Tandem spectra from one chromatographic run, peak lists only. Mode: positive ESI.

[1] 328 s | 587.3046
msms <- data.frame(mz_values = c(333.1927, 344.1847, 346.2013, 348.2179, 406.2235, 462.2161, 463.2231, 464.2296, 465.2383, 587.3030),
  intensity_values = c(35, 22, 90, 24, 15, 23, 15, 75, 37, 100))

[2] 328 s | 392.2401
msms <- data.frame(mz_values = c(81.0723, 95.0882, 97.0677, 99.0470, 101.0626, 109.0680, 113.0631, 115.0788, 123.0840, 169.0908),
  intensity_values = c(35, 36, 100, 44, 48, 55, 57, 34, 45, 27))

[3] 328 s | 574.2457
msms <- data.frame(mz_values = c(69.0356, 88.8698, 105.0366, 107.0522, 107.0882, 127.0427, 249.0821, 254.1271, 267.0945, 281.9591),
  intensity_values = c(7, 6, 100, 36, 8, 6, 6, 7, 47, 8))

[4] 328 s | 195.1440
msms <- data.frame(mz_values = c(67.0563, 89.0623, 93.0726, 107.0887, 121.1048, 135.1208, 137.1002, 149.1368, 177.1328, 195.1436),
  intensity_values = c(21, 31, 34, 23, 83, 19, 100, 22, 25, 53))

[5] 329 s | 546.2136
msms <- data.frame(mz_values = c(69.0356, 95.0519, 105.0366, 107.0523, 127.0427, 231.0718, 249.0829, 267.0939),
  intensity_values = c(9, 2, 100, 34, 7, 4, 4, 30))

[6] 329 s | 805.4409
msms <- data.frame(mz_values = c(124.0794, 164.0754, 180.1073, 272.1360, 303.1792, 343.1749, 344.1817, 468.2621, 591.3336, 593.3482),
  intensity_values = c(10, 19, 84, 11, 27, 100, 16, 14, 33, 10))

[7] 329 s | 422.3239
msms <- data.frame(mz_values = c(55.0561, 67.0563, 81.0722, 93.0726, 109.1044, 173.1223, 229.1500, 269.1823, 277.2244, 351.2629),
  intensity_values = c(19, 60, 37, 29, 53, 23, 100, 67, 18, 31))

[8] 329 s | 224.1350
msms <- data.frame(mz_values = c(58.0671, 60.0827, 79.0565, 91.0569, 93.0726, 113.9670, 119.0528, 121.0684, 165.0594, 224.1346),
  intensity_values = c(14, 10, 25, 19, 71, 6, 9, 23, 37, 100))

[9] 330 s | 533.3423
msms <- data.frame(mz_values = c(107.0884, 119.0890, 126.0256, 199.1542, 227.1495, 319.2512, 337.2613, 462.2803, 480.2912, 498.3018),
  intensity_values = c(18, 18, 100, 20, 18, 17, 27, 84, 75, 20))

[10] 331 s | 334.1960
msms <- data.frame(mz_values = c(55.0561, 57.0354, 69.0720, 79.0566, 95.0883, 97.0677, 101.0627, 109.0680, 113.0630, 131.0742),
  intensity_values = c(21, 20, 35, 20, 34, 100, 38, 23, 46, 38))

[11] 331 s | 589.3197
msms <- data.frame(mz_values = c(299.1474, 318.1689, 333.1929, 346.2010, 348.2177, 392.2062, 406.2237, 464.2314, 465.2395, 589.3182),
  intensity_values = c(10, 13, 46, 100, 28, 11, 23, 94, 52, 91))

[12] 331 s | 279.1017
msms <- data.frame(mz_values = c(51.0161, 57.0717, 67.0562, 81.0722, 121.0319, 149.0278, 173.0565, 201.0523, 219.0634, 279.1015),
  intensity_values = c(1, 3, 2, 4, 3, 54, 4, 25, 39, 100))

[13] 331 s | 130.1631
msms <- data.frame(mz_values = c(57.0718, 60.0465, 74.0259, 74.0985, 78.0010, 81.0902, 87.0066, 88.1146, 113.9674, 130.1629),
  intensity_values = c(8, 2, 8, 10, 3, 2, 15, 56, 3, 100))

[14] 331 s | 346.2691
msms <- data.frame(mz_values = c(67.0563, 79.0566, 81.0723, 91.0568, 93.0726, 95.0884, 107.0887, 195.1439, 235.1759, 275.2083),
  intensity_values = c(75, 47, 85, 43, 70, 50, 59, 43, 60, 100))

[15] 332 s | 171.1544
msms <- data.frame(mz_values = c(55.0561, 72.0465, 83.0879, 89.0735, 109.1047, 111.0836, 113.0629, 125.0995, 148.9811, 171.1540),
  intensity_values = c(24, 100, 37, 84, 4, 7, 4, 6, 7, 93))

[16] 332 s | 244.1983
msms <- data.frame(mz_values = c(55.0561, 69.0719, 81.0723, 83.0879, 95.0883, 97.1040, 121.1049, 163.1531, 180.1798, 226.1867),
  intensity_values = c(11, 9, 13, 14, 13, 8, 8, 10, 19, 100))

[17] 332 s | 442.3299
msms <- data.frame(mz_values = c(81.0721, 93.0725, 95.0885, 107.0889, 119.0890, 145.1059, 159.1219, 213.1696, 371.2682, 389.2795),
  intensity_values = c(9, 10, 10, 11, 13, 11, 12, 11, 100, 54))

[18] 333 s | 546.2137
msms <- data.frame(mz_values = c(69.0356, 95.0519, 105.0366, 107.0523, 123.0479, 127.0430, 231.0699, 249.0824, 267.0939, 425.2922),
  intensity_values = c(8, 4, 100, 42, 4, 8, 3, 3, 32, 2))

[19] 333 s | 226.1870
msms <- data.frame(mz_values = c(55.0561, 69.0720, 81.0723, 83.0879, 95.0884, 116.9753, 117.9832, 161.9744, 180.1799, 226.1866),
  intensity_values = c(24, 19, 28, 28, 23, 29, 31, 28, 39, 100))

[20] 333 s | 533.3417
msms <- data.frame(mz_values = c(126.0256, 159.1214, 199.1537, 209.1386, 227.1500, 319.2514, 337.2621, 462.2803, 480.2913, 498.3024),
  intensity_values = c(56, 11, 13, 18, 13, 17, 30, 100, 41, 22))

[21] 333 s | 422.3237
msms <- data.frame(mz_values = c(55.0561, 67.0563, 81.0723, 93.0726, 97.1040, 109.1045, 125.0998, 173.1226, 229.1500, 277.2242),
  intensity_values = c(54, 100, 96, 51, 57, 78, 47, 49, 96, 92))

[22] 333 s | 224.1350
msms <- data.frame(mz_values = c(58.0671, 60.0827, 79.0565, 91.0569, 93.0726, 113.9670, 119.0527, 121.0683, 165.0595, 224.1346),
  intensity_values = c(14, 7, 20, 17, 62, 9, 8, 21, 37, 100))

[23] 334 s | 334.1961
msms <- data.frame(mz_values = c(55.0561, 57.0354, 69.0720, 81.0722, 95.0885, 97.0677, 101.0627, 113.0630, 115.0788, 149.0640),
  intensity_values = c(20, 22, 34, 19, 23, 100, 55, 66, 19, 26))

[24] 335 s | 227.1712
msms <- data.frame(mz_values = c(57.0718, 69.0720, 123.0841, 125.0998, 153.0956, 209.1597, 227.1709),
  intensity_values = c(19, 2, 2, 5, 11, 100, 6))

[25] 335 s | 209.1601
msms <- data.frame(mz_values = c(55.0561, 57.0718, 68.9991, 69.0719, 93.0724, 107.0889, 111.0839, 125.1001, 153.0955, 209.1598),
  intensity_values = c(2, 20, 3, 3, 2, 4, 2, 4, 10, 100))

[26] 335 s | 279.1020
msms <- data.frame(mz_values = c(57.0718, 67.0563, 81.0722, 95.0520, 149.0277, 161.1453, 173.0569, 201.0522, 219.0631, 279.1016),
  intensity_values = c(2, 2, 3, 2, 49, 2, 8, 34, 40, 100))

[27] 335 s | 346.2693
msms <- data.frame(mz_values = c(67.0563, 79.0565, 81.0723, 91.0569, 93.0727, 95.0884, 107.0889, 121.1048, 235.1760, 275.2085),
  intensity_values = c(50, 52, 70, 44, 64, 47, 40, 45, 100, 73))

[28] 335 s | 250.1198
msms <- data.frame(mz_values = c(69.0720, 134.0502, 165.0278, 182.0549, 194.0554, 250.1192),
  intensity_values = c(22, 18, 8, 100, 13, 64))

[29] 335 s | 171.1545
msms <- data.frame(mz_values = c(55.0561, 72.0465, 83.0879, 89.0735, 89.9426, 93.0729, 111.0838, 125.0995, 148.9814, 171.1542),
  intensity_values = c(24, 90, 29, 85, 4, 3, 8, 6, 9, 100))

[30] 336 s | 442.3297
msms <- data.frame(mz_values = c(81.0723, 93.0726, 95.0883, 107.0890, 119.0888, 159.1216, 171.1209, 213.1693, 371.2686, 389.2790),
  intensity_values = c(11, 8, 11, 8, 8, 8, 8, 9, 100, 46))

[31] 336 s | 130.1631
msms <- data.frame(mz_values = c(57.0718, 74.0258, 74.0986, 78.0010, 84.0833, 85.0672, 87.0067, 88.1147, 113.9671, 130.1629),
  intensity_values = c(8, 9, 13, 5, 4, 2, 18, 48, 6, 100))

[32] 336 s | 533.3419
msms <- data.frame(mz_values = c(126.0257, 199.1544, 208.0699, 209.1390, 227.1496, 319.2511, 337.2620, 462.2804, 480.2918, 498.3040),
  intensity_values = c(64, 15, 13, 20, 15, 17, 32, 100, 50, 23))

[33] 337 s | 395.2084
msms <- data.frame(mz_values = c(96.0835, 120.0843, 124.0794, 198.0972, 212.1133, 226.1291, 254.1241, 271.1281, 272.1360, 395.2078),
  intensity_values = c(7, 16, 25, 19, 33, 43, 10, 100, 69, 88))

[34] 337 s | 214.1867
msms <- data.frame(mz_values = c(55.0561, 67.0563, 69.0720, 81.0723, 83.0880, 85.0672, 95.0883, 109.1044, 161.1373, 179.1484),
  intensity_values = c(19, 34, 23, 48, 19, 12, 100, 21, 32, 19))

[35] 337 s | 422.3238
msms <- data.frame(mz_values = c(55.0562, 67.0563, 81.0722, 83.0878, 97.1040, 123.1204, 173.1223, 189.1177, 195.1435, 277.2241),
  intensity_values = c(48, 53, 80, 38, 49, 39, 42, 43, 44, 100))

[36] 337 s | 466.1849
msms <- data.frame(mz_values = c(69.0356, 79.0565, 105.0367, 107.0523, 127.0428, 231.0720, 249.0828, 267.0940),
  intensity_values = c(8, 2, 100, 34, 8, 4, 3, 26))

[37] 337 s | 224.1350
msms <- data.frame(mz_values = c(58.0671, 60.0827, 79.0565, 91.0569, 93.0726, 113.9671, 119.0527, 121.0684, 165.0594, 224.1347),
  intensity_values = c(13, 6, 25, 21, 65, 10, 6, 21, 36, 100))

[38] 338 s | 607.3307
msms <- data.frame(mz_values = c(106.0684, 148.0800, 166.0912, 273.1673, 291.1787, 357.1544),
  intensity_values = c(9, 48, 100, 6, 40, 3))

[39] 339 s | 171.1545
msms <- data.frame(mz_values = c(55.0561, 72.0465, 83.0879, 89.0735, 89.9426, 93.0723, 107.0891, 111.0836, 148.9811, 171.1541),
  intensity_values = c(26, 97, 32, 100, 4, 4, 4, 9, 7, 86))

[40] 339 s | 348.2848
msms <- data.frame(mz_values = c(55.0560, 67.0563, 81.0722, 83.0879, 93.0726, 173.1223, 195.1438, 213.1543, 277.2241, 295.2353),
  intensity_values = c(38, 79, 86, 39, 43, 48, 100, 56, 62, 38))

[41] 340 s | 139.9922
msms <- data.frame(mz_values = c(57.9367, 58.0671, 116.9754),
  intensity_values = c(21, 13, 100))

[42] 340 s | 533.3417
msms <- data.frame(mz_values = c(126.0257, 157.1058, 199.1539, 209.1387, 227.1503, 319.2507, 337.2622, 462.2803, 480.2917, 498.3024),
  intensity_values = c(64, 14, 13, 19, 15, 18, 29, 100, 45, 19))

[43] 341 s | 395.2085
msms <- data.frame(mz_values = c(107.0524, 120.0844, 124.0792, 198.0973, 212.1131, 226.1288, 254.1258, 271.1284, 272.1360, 395.2075),
  intensity_values = c(14, 16, 25, 17, 36, 46, 11, 95, 100, 87))

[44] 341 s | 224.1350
msms <- data.frame(mz_values = c(58.0671, 60.0827, 79.0565, 91.0570, 93.0727, 113.9670, 119.0526, 121.0684, 165.0596, 224.1346),
  intensity_values = c(15, 9, 22, 20, 70, 9, 8, 26, 38, 100))

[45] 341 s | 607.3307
msms <- data.frame(mz_values = c(80.8703, 99.0838, 106.0682, 148.0801, 166.0913, 182.0185, 242.7581, 273.1673, 291.1786, 535.7463),
  intensity_values = c(2, 3, 6, 46, 100, 3, 3, 5, 37, 3))

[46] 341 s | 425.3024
msms <- data.frame(mz_values = c(107.0888, 119.0893, 145.1056, 157.1057, 159.1216, 183.1223, 197.1387, 299.2095, 353.2575, 371.2687),
  intensity_values = c(11, 11, 12, 13, 11, 12, 11, 15, 100, 65))

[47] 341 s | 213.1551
msms <- data.frame(mz_values = c(55.0562, 67.0563, 69.0720, 79.0566, 81.0723, 83.0879, 93.0726, 95.0883, 107.0888, 149.1369),
  intensity_values = c(27, 69, 25, 34, 100, 24, 60, 27, 32, 39))

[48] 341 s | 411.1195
msms <- data.frame(mz_values = c(97.0313, 113.0266, 125.0271, 147.0483, 167.0389, 179.0391, 197.0511, 287.1000, 291.0585, 411.1184),
  intensity_values = c(18, 20, 42, 19, 100, 68, 14, 32, 95, 44))

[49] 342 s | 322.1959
msms <- data.frame(mz_values = c(55.0561, 57.0354, 69.0356, 71.0512, 83.0516, 85.0672, 95.0883, 99.0470, 111.0839, 113.0630),
  intensity_values = c(65, 100, 49, 28, 42, 30, 55, 73, 78, 50))

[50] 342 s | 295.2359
msms <- data.frame(mz_values = c(55.0561, 67.0563, 71.0876, 79.0566, 81.0723, 93.0726, 99.0834, 107.0888, 151.1162, 277.2242),
  intensity_values = c(44, 66, 52, 41, 52, 47, 39, 34, 37, 100))

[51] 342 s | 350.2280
msms <- data.frame(mz_values = c(55.0563, 67.0563, 79.0566, 81.0722, 107.0524, 109.1045, 173.1225, 174.1261, 196.1467, 244.1040),
  intensity_values = c(7, 14, 8, 9, 100, 9, 12, 10, 7, 28))

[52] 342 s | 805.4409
msms <- data.frame(mz_values = c(124.0793, 136.0797, 164.0756, 180.1073, 272.1359, 303.1791, 343.1750, 344.1830, 468.2622, 591.3368),
  intensity_values = c(14, 9, 20, 100, 16, 33, 79, 23, 11, 15))

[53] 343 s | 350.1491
msms <- data.frame(mz_values = c(55.0561, 67.0563, 81.0722, 107.0523, 109.1044, 110.1078, 173.1225, 174.1257, 244.1039, 278.2277),
  intensity_values = c(10, 20, 13, 100, 14, 11, 19, 18, 26, 13))

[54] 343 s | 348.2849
msms <- data.frame(mz_values = c(55.0561, 67.0563, 81.0723, 83.0880, 93.0727, 109.1045, 155.1112, 173.1224, 195.1438, 277.2240),
  intensity_values = c(33, 73, 47, 29, 30, 73, 63, 100, 53, 51))

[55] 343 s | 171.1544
msms <- data.frame(mz_values = c(55.0561, 72.0465, 79.0561, 83.0879, 89.0735, 89.9425, 111.0838, 130.9702, 148.9818, 171.1540),
  intensity_values = c(33, 100, 4, 33, 97, 4, 5, 5, 8, 97))

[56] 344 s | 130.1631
msms <- data.frame(mz_values = c(57.0718, 74.0259, 74.0987, 78.0011, 84.0833, 86.0986, 87.0066, 88.1147, 113.9670, 130.1629),
  intensity_values = c(9, 10, 11, 5, 3, 3, 19, 49, 5, 100))

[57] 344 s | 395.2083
msms <- data.frame(mz_values = c(120.0844, 124.0795, 198.0972, 212.1132, 226.1291, 254.1248, 270.1212, 271.1281, 272.1358, 395.2077),
  intensity_values = c(16, 26, 15, 35, 60, 8, 5, 100, 66, 94))

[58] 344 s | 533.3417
msms <- data.frame(mz_values = c(105.0732, 126.0257, 159.1216, 209.1388, 227.1501, 319.2505, 337.2619, 462.2804, 480.2916, 498.3033),
  intensity_values = c(13, 62, 14, 19, 12, 15, 30, 100, 45, 23))

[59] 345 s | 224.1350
msms <- data.frame(mz_values = c(58.0671, 79.0565, 91.0569, 93.0726, 113.9670, 119.0528, 121.0684, 159.9739, 165.0596, 224.1348),
  intensity_values = c(13, 19, 14, 57, 10, 6, 21, 8, 35, 100))

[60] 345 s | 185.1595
msms <- data.frame(mz_values = c(69.0720, 85.0672, 109.1045, 114.9598, 115.9676, 116.9755, 117.9832, 123.1206, 132.9706, 161.9743),
  intensity_values = c(24, 29, 23, 52, 24, 100, 93, 61, 26, 18))

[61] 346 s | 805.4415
msms <- data.frame(mz_values = c(124.0794, 164.0755, 180.1072, 272.1357, 303.1791, 343.1748, 344.1826, 468.2619, 591.3334, 593.3513),
  intensity_values = c(13, 16, 100, 14, 41, 77, 21, 12, 14, 10))

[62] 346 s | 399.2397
msms <- data.frame(mz_values = c(55.0562, 83.0879, 107.0523, 108.0840, 150.0958, 168.1069, 214.1298, 274.1515, 293.1947, 399.2394),
  intensity_values = c(17, 17, 70, 74, 29, 100, 21, 60, 43, 36))

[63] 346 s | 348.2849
msms <- data.frame(mz_values = c(55.0562, 67.0563, 81.0723, 97.1041, 109.1045, 155.1110, 173.1224, 189.1177, 277.2242, 295.2361),
  intensity_values = c(18, 55, 22, 16, 63, 36, 100, 17, 29, 14))

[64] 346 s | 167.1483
msms <- data.frame(mz_values = c(81.0723, 83.0880, 84.9623, 85.0673, 107.0887, 109.1045, 121.1048, 123.1206, 149.1369, 167.1481),
  intensity_values = c(14, 15, 27, 100, 22, 16, 12, 69, 22, 74))

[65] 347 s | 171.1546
msms <- data.frame(mz_values = c(55.0562, 69.0721, 72.0465, 83.0879, 89.0736, 93.0725, 111.0835, 148.9813, 166.8137, 171.1543),
  intensity_values = c(25, 4, 96, 28, 100, 3, 5, 7, 3, 97))

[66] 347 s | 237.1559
msms <- data.frame(mz_values = c(95.0883, 119.0892, 123.0842, 135.1206, 137.1003, 144.0977, 159.1217, 161.1010, 177.1326, 179.1120),
  intensity_values = c(10, 15, 31, 13, 42, 8, 36, 11, 22, 100))

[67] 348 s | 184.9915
msms <- data.frame(mz_values = c(69.0720, 81.0722, 85.0674, 109.1045, 114.9597, 115.9676, 116.9754, 117.9832, 123.1205, 167.1479),
  intensity_values = c(23, 17, 27, 23, 36, 21, 73, 72, 100, 20))

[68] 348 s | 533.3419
msms <- data.frame(mz_values = c(126.0257, 159.1214, 199.1537, 209.1394, 227.1506, 319.2512, 337.2617, 462.2807, 480.2930, 498.3026),
  intensity_values = c(66, 13, 13, 21, 14, 17, 25, 100, 48, 21))

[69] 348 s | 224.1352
msms <- data.frame(mz_values = c(58.0671, 60.0829, 79.0566, 91.0569, 93.0727, 113.9671, 119.0528, 121.0685, 165.0596, 224.1348),
  intensity_values = c(12, 9, 22, 18, 62, 10, 8, 22, 36, 100))

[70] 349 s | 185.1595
msms <- data.frame(mz_values = c(58.9446, 69.0719, 85.0674, 114.9597, 115.9675, 116.9755, 117.9833, 123.1205, 132.9708, 161.9744),
  intensity_values = c(14, 18, 15, 39, 25, 100, 81, 55, 24, 18))

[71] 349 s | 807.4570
msms <- data.frame(mz_values = c(138.0959, 180.1072, 285.1680, 303.1794, 305.1924, 343.1755, 344.1829, 593.3543, 595.3671, 701.4006),
  intensity_values = c(7, 100, 14, 18, 6, 11, 25, 10, 11, 10))

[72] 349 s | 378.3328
msms <- data.frame(mz_values = c(81.0723, 95.0882, 107.0521, 153.0228, 165.0231, 183.0340, 273.0832, 279.2404, 285.0845, 297.2520),
  intensity_values = c(12, 13, 16, 13, 100, 24, 12, 25, 33, 18))

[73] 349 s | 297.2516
msms <- data.frame(mz_values = c(55.0562, 67.0564, 79.0564, 81.0723, 93.0726, 95.0884, 109.1046, 121.1048, 123.1204, 279.2400),
  intensity_values = c(27, 66, 21, 97, 27, 71, 34, 20, 26, 100))

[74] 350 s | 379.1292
msms <- data.frame(mz_values = c(81.0723, 107.0524, 141.0222, 147.0482, 153.0230, 165.0231, 183.0343, 273.0840, 285.0838, 379.1279),
  intensity_values = c(4, 23, 4, 8, 12, 100, 27, 18, 36, 28))

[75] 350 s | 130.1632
msms <- data.frame(mz_values = c(57.0718, 74.0260, 74.0985, 78.0010, 84.0834, 87.0065, 88.1147, 96.0119, 113.9667, 130.1629),
  intensity_values = c(8, 9, 12, 6, 3, 20, 48, 3, 5, 100))

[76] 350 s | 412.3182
msms <- data.frame(mz_values = c(95.0884, 105.0728, 107.0887, 119.0891, 159.1216, 171.1218, 213.1699, 281.2351, 341.2572, 359.2681),
  intensity_values = c(9, 10, 11, 9, 11, 11, 10, 11, 100, 48))

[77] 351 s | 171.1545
msms <- data.frame(mz_values = c(55.0561, 72.0466, 83.0880, 89.0736, 109.1374, 111.0840, 125.0999, 148.9815, 164.0372, 171.1543),
  intensity_values = c(24, 100, 23, 82, 3, 7, 3, 5, 3, 86))

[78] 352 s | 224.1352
msms <- data.frame(mz_values = c(58.0670, 79.0565, 91.0569, 93.0726, 113.9672, 119.0524, 121.0683, 159.9738, 165.0594, 224.1347),
  intensity_values = c(16, 26, 18, 73, 12, 8, 21, 11, 39, 100))

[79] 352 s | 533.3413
msms <- data.frame(mz_values = c(81.0722, 126.0257, 208.0696, 209.1386, 227.1499, 319.2514, 337.2621, 462.2806, 480.2914, 498.3025),
  intensity_values = c(18, 65, 20, 19, 16, 19, 37, 100, 47, 16))

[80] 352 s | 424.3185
msms <- data.frame(mz_values = c(93.0726, 95.0882, 145.1058, 211.1549, 245.1600, 271.1757, 335.2467, 353.2575, 371.2682, 389.2790),
  intensity_values = c(17, 15, 15, 13, 13, 26, 44, 100, 44, 45))

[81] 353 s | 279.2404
msms <- data.frame(mz_values = c(67.0563, 81.0722, 95.0883, 109.1042, 137.1363, 149.0278, 173.0562, 201.0522, 219.0633, 279.2394),
  intensity_values = c(41, 39, 35, 9, 8, 100, 11, 58, 72, 36))

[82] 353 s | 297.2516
msms <- data.frame(mz_values = c(55.0561, 67.0563, 69.0719, 81.0723, 93.0726, 95.0884, 109.1045, 113.0996, 121.1048, 279.2395),
  intensity_values = c(30, 76, 30, 83, 29, 75, 34, 32, 25, 100))

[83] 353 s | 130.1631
msms <- data.frame(mz_values = c(57.0718, 74.0257, 74.0987, 78.0010, 84.0469, 84.0833, 87.0068, 88.1147, 113.9672, 130.1630),
  intensity_values = c(9, 8, 10, 6, 2, 3, 21, 52, 4, 100))

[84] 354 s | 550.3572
msms <- data.frame(mz_values = c(81.0723, 95.0884, 105.0730, 107.0886, 109.1045, 145.1055, 159.1216, 381.3262, 399.3375, 417.3480),
  intensity_values = c(29, 30, 24, 32, 22, 28, 24, 100, 82, 57))

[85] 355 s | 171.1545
msms <- data.frame(mz_values = c(55.0561, 72.0466, 83.0879, 89.0736, 89.9426, 111.0840, 125.0996, 130.9706, 148.9809, 171.1542),
  intensity_values = c(27, 100, 32, 79, 3, 5, 4, 4, 4, 97))

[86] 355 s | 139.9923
msms <- data.frame(mz_values = c(57.9367, 58.0672, 59.0459, 107.0849, 116.9754),
  intensity_values = c(23, 14, 6, 6, 100))

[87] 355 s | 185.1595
msms <- data.frame(mz_values = c(57.0354, 58.9446, 109.1045, 114.9598, 115.9676, 116.9755, 117.9834, 123.1206, 132.9706, 161.9744),
  intensity_values = c(22, 11, 14, 48, 30, 100, 89, 45, 22, 18))

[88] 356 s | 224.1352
msms <- data.frame(mz_values = c(58.0671, 60.0828, 79.0566, 91.0568, 93.0727, 113.9672, 119.0532, 121.0685, 165.0597, 224.1348),
  intensity_values = c(14, 10, 23, 17, 67, 13, 9, 23, 34, 100))

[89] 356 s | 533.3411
msms <- data.frame(mz_values = c(93.0725, 95.0883, 126.0256, 199.1538, 208.0695, 209.1390, 337.2626, 462.2809, 480.2919, 498.3026),
  intensity_values = c(16, 15, 65, 15, 16, 24, 24, 100, 29, 22))

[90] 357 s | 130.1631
msms <- data.frame(mz_values = c(57.0718, 74.0257, 74.0987, 78.0011, 84.0832, 87.0066, 88.1147, 96.0123, 113.9671, 130.1629),
  intensity_values = c(7, 9, 11, 7, 3, 16, 51, 2, 5, 100))

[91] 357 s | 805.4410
msms <- data.frame(mz_values = c(124.0795, 164.0756, 180.1073, 272.1362, 285.1679, 303.1791, 343.1750, 344.1829, 468.2633, 699.3931),
  intensity_values = c(14, 13, 100, 16, 16, 32, 54, 35, 18, 9))

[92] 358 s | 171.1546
msms <- data.frame(mz_values = c(55.0561, 72.0466, 83.0879, 89.0736, 93.0721, 125.1010, 130.9703, 146.9067, 148.9811, 171.1543),
  intensity_values = c(19, 98, 25, 87, 4, 4, 4, 3, 6, 100))

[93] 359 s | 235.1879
msms <- data.frame(mz_values = c(58.0670, 86.0989, 91.0568, 93.0726, 235.1880),
  intensity_values = c(4, 100, 4, 11, 24))

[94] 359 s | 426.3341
msms <- data.frame(mz_values = c(79.0565, 81.0723, 93.0727, 105.0731, 107.0887, 119.0893, 133.1048, 145.1057, 355.2730, 373.2839),
  intensity_values = c(10, 10, 12, 10, 10, 11, 13, 9, 100, 61))

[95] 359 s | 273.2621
msms <- data.frame(mz_values = c(67.0562, 81.0721, 83.0878, 95.0882, 97.1042, 109.1045, 175.1533, 193.1646, 211.1754, 228.2025),
  intensity_values = c(14, 16, 15, 28, 12, 22, 23, 24, 13, 100))

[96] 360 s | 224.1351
msms <- data.frame(mz_values = c(58.0670, 79.0565, 91.0569, 93.0727, 113.9672, 119.0525, 121.0684, 159.9741, 165.0595, 224.1346),
  intensity_values = c(11, 24, 18, 70, 16, 8, 23, 8, 39, 100))

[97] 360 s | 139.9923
msms <- data.frame(mz_values = c(57.9367, 58.0671, 81.0718, 87.0447, 116.9754),
  intensity_values = c(22, 18, 7, 6, 100))

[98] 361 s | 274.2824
msms <- data.frame(mz_values = c(57.0718, 70.0672, 71.0877, 85.1036, 88.0783, 102.0944, 106.0894, 230.2543, 256.2708, 274.2819),
  intensity_values = c(8, 11, 3, 1, 16, 5, 9, 1, 6, 100))

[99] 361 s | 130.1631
msms <- data.frame(mz_values = c(57.0719, 74.0258, 74.0987, 78.0011, 84.0833, 86.0991, 87.0067, 88.1147, 113.9672, 130.1629),
  intensity_values = c(9, 8, 10, 6, 4, 3, 21, 46, 5, 100))

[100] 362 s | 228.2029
msms <- data.frame(mz_values = c(55.0562, 67.0563, 69.0720, 81.0723, 83.0880, 95.0884, 97.1040, 109.1044, 175.1533, 193.1643),
  intensity_values = c(37, 50, 22, 53, 37, 100, 20, 50, 42, 29))

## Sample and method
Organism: Mus musculus
MS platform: Q Exactive
Dataset: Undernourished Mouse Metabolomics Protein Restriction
